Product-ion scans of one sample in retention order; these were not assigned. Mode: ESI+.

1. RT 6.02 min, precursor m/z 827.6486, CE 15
788.024 / 100, 787.816 / 55, 787.619 / 50, 788.228 / 49, 787.838 / 45, 827.647 / 45, 173.128 / 27, 787.436 / 23, 787.639 / 20, 120.083 / 20, 788.624 / 19, 129.102 / 17, 788.063 / 14, 784.611 / 11

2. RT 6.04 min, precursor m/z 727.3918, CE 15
696.403 / 100, 696.732 / 88, 120.081 / 79, 697.067 / 67, 659.037 / 57, 621.338 / 32, 129.102 / 30, 659.365 / 29, 649.704 / 28, 697.731 / 28, 597.771 / 27, 720.085 / 24, 568.333 / 22, 621.002 / 21

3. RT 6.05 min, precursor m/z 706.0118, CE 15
120.081 / 100, 294.138 / 65, 566.259 / 57, 668.009 / 56, 167.080 / 46, 665.364 / 45, 600.564 / 43, 481.969 / 42, 476.222 / 42, 238.118 / 42, 665.667 / 40, 115.085 / 38, 110.071 / 36, 272.781 / 34

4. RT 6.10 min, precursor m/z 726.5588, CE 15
120.080 / 100, 671.698 / 90, 255.151 / 87, 638.019 / 85, 717.349 / 80, 724.374 / 77, 709.345 / 69, 506.272 / 68, 169.132 / 54, 484.218 / 52, 171.113 / 52, 663.595 / 52, 560.971 / 48, 421.244 / 47

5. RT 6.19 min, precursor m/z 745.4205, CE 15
120.081 / 100, 246.093 / 69, 520.712 / 56, 623.103 / 51, 263.142 / 46, 233.167 / 46, 745.415 / 44, 496.280 / 43, 255.150 / 42, 628.238 / 41, 665.716 / 39, 673.110 / 39, 741.691 / 38, 443.367 / 37

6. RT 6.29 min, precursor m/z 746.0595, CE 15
719.716 / 100, 719.876 / 61, 720.041 / 60, 719.550 / 49, 719.381 / 37, 720.059 / 35, 129.102 / 32, 720.224 / 31, 726.730 / 27, 746.064 / 23, 707.206 / 20, 716.874 / 19, 720.215 / 14, 183.153 / 13

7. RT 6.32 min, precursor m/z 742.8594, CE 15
614.811 / 100, 719.563 / 73, 668.186 / 64, 615.314 / 62, 233.132 / 60, 719.711 / 54, 670.372 / 53, 720.232 / 52, 666.364 / 45, 657.852 / 44, 169.133 / 43, 720.050 / 43, 601.808 / 41, 261.127 / 36

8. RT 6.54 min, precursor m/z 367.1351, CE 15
142.081 / 100, 143.085 / 92, 159.116 / 89, 181.103 / 86, 145.103 / 69, 249.130 / 68, 197.128 / 67, 237.164 / 64, 153.071 / 59, 161.095 / 59, 126.055 / 58, 159.083 / 58, 119.083 / 52, 157.099 / 52

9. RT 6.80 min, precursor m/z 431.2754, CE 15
137.023 / 100, 194.081 / 43, 294.144 / 30, 277.117 / 20, 233.092 / 14, 192.066 / 13, 141.102 / 13, 138.027 / 11, 109.028 / 10, 276.133 / 10, 431.275 / 9, 232.107 / 9, 195.083 / 8, 250.118 / 6

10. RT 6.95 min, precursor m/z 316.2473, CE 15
105.070 / 100, 159.117 / 90, 181.099 / 81, 145.103 / 75, 172.072 / 62, 187.907 / 58, 158.093 / 57, 170.994 / 56, 185.134 / 56, 286.967 / 56, 184.885 / 53, 316.248 / 51, 187.076 / 50, 214.918 / 49

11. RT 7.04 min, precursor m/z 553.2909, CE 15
553.291 / 100, 511.215 / 45, 377.263 / 43, 105.074 / 42, 144.102 / 40, 307.117 / 39, 377.227 / 35, 379.276 / 31, 381.304 / 25, 515.301 / 25, 389.680 / 24, 109.109 / 23, 512.219 / 22, 376.249 / 21

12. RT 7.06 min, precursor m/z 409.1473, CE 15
209.116 / 100, 367.135 / 24, 153.055 / 21, 210.120 / 17, 373.661 / 15, 237.146 / 15, 193.120 / 12, 139.039 / 8, 409.144 / 5, 323.151 / 5

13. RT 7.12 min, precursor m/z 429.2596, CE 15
429.259 / 100, 105.981 / 2, 258.320 / 1, 123.012 / 1, 244.162 / 1, 314.970 / 1, 397.310 / 1, 316.250 / 1, 210.121 / 1, 349.104 / 1, 407.346 / 1, 264.187 / 1, 386.254 / 1, 353.229 / 1

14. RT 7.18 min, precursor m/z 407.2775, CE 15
159.082 / 100, 157.104 / 89, 171.115 / 84, 168.092 / 82, 241.197 / 69, 367.271 / 66, 353.248 / 65, 319.990 / 61, 393.278 / 61, 202.129 / 60, 305.180 / 60, 215.147 / 58, 105.071 / 56, 210.104 / 56

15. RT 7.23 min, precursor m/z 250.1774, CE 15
105.071 / 100, 149.909 / 87, 250.177 / 51, 150.920 / 49, 126.969 / 43, 183.110 / 43, 128.060 / 35, 223.106 / 33, 150.117 / 30, 190.933 / 30, 223.038 / 29, 195.101 / 28, 213.021 / 28, 116.966 / 27

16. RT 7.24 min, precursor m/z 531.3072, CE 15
359.216 / 100, 531.308 / 100, 357.203 / 54, 359.210 / 44, 455.203 / 40, 169.980 / 24, 131.082 / 22, 130.084 / 21, 144.105 / 21, 443.201 / 20, 191.178 / 19, 155.038 / 18, 493.241 / 17, 241.178 / 16

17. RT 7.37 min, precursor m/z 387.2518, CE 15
149.021 / 100, 251.749 / 56, 185.134 / 48, 333.189 / 43, 299.054 / 41, 288.089 / 37, 307.129 / 36, 327.699 / 34, 187.102 / 34, 172.996 / 33, 225.109 / 32, 129.068 / 32, 361.201 / 31, 371.297 / 31

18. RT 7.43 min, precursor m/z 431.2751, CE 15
431.276 / 100, 175.146 / 10, 202.997 / 10, 177.125 / 9, 265.088 / 8, 159.081 / 7, 349.881 / 7, 203.076 / 7, 145.062 / 7, 127.004 / 6, 339.269 / 6, 357.881 / 6, 146.961 / 6, 110.976 / 6

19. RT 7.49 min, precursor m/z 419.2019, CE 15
215.140 / 100, 419.202 / 81, 110.069 / 72, 205.034 / 62, 404.076 / 59, 379.193 / 49, 202.852 / 47, 224.880 / 47, 259.131 / 47, 257.101 / 44, 378.037 / 42, 193.120 / 40, 109.102 / 39, 218.038 / 35

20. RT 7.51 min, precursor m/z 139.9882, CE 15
115.052 / 100

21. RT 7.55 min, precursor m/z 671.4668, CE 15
129.102 / 100, 671.470 / 62, 566.422 / 41, 567.417 / 21, 186.128 / 20, 130.101 / 20, 243.140 / 17, 629.276 / 16, 377.733 / 13, 396.899 / 12, 667.930 / 12, 186.121 / 12, 600.564 / 12, 272.164 / 12

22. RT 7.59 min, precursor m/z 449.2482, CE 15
449.251 / 100, 431.237 / 64, 432.245 / 26, 431.245 / 23, 347.143 / 22, 307.115 / 12, 357.270 / 12, 314.940 / 11, 432.235 / 11, 229.859 / 11, 417.171 / 10, 433.251 / 9, 169.837 / 8, 183.950 / 7

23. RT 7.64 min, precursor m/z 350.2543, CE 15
271.066 / 100, 225.168 / 93, 131.088 / 89, 169.102 / 73, 212.096 / 63, 206.138 / 57, 130.073 / 54, 122.058 / 52, 125.012 / 52, 260.031 / 50, 133.983 / 48, 288.735 / 48, 289.761 / 48, 132.042 / 46

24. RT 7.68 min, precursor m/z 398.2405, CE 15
398.240 / 100

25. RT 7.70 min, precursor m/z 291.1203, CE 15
209.132 / 100, 190.977 / 74, 190.131 / 47, 181.131 / 43, 117.911 / 41, 218.123 / 40, 208.143 / 37, 284.797 / 37, 200.067 / 31, 178.026 / 30, 124.084 / 29, 127.057 / 29, 121.018 / 26, 163.146 / 25

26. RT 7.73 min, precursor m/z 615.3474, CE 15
615.349 / 100, 439.318 / 90, 612.020 / 23, 440.319 / 21, 362.824 / 7, 141.109 / 6, 281.334 / 6, 306.720 / 5, 275.173 / 5, 354.746 / 5, 444.208 / 5, 530.811 / 5, 441.325 / 5, 307.759 / 5

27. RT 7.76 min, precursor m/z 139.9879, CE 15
101.961 / 100

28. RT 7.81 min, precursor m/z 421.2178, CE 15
382.861 / 100, 130.971 / 81, 355.253 / 71, 330.232 / 67, 401.717 / 63, 174.881 / 62, 263.729 / 59, 369.193 / 56, 379.790 / 53, 286.978 / 52, 411.846 / 52, 338.756 / 51, 173.098 / 48, 362.368 / 47

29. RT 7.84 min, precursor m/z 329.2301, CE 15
329.229 / 100, 169.103 / 61, 245.108 / 61, 312.199 / 61, 249.830 / 48, 168.984 / 47, 203.108 / 43, 216.116 / 43, 317.049 / 42, 254.248 / 35, 156.081 / 34, 270.117 / 34, 229.196 / 31, 156.055 / 30

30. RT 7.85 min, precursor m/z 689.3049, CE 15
133.004 / 100, 507.300 / 27, 563.897 / 19, 444.775 / 19, 391.221 / 18, 341.217 / 16, 349.155 / 16, 464.724 / 15, 516.351 / 15, 593.689 / 15, 511.308 / 15, 630.599 / 14, 616.130 / 13, 520.077 / 12

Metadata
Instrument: Waters SYNAPT G2-S
